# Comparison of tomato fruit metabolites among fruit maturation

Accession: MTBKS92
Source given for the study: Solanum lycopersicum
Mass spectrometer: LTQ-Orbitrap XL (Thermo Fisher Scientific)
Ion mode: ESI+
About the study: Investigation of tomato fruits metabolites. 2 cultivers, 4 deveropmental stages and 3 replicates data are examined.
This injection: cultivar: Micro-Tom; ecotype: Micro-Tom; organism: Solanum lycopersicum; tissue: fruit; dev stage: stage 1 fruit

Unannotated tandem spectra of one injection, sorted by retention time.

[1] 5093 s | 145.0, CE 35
# m/z|INTENSITY %
144.7|100.0

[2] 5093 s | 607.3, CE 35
# m/z|INTENSITY %
607.1|100.0
396.1|0.5

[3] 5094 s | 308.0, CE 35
# m/z|INTENSITY %
307.8|100.0
265.7|2.7

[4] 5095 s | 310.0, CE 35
# m/z|INTENSITY %
309.7|100.0
267.7|3.3
281.8|0.6

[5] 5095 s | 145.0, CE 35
# m/z|INTENSITY %
144.7|100.0

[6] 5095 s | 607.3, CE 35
# m/z|INTENSITY %
607.0|100.0

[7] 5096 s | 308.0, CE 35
# m/z|INTENSITY %
307.7|100.0
265.7|2.8

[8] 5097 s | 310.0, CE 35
# m/z|INTENSITY %
309.7|100.0
267.7|3.1

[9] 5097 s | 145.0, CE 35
# m/z|INTENSITY %
144.6|100.0

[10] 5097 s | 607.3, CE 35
# m/z|INTENSITY %
607.1|100.0
396.1|0.6

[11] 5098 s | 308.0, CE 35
# m/z|INTENSITY %
307.7|100.0
265.7|2.4

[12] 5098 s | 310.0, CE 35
# m/z|INTENSITY %
309.7|100.0
267.7|2.8
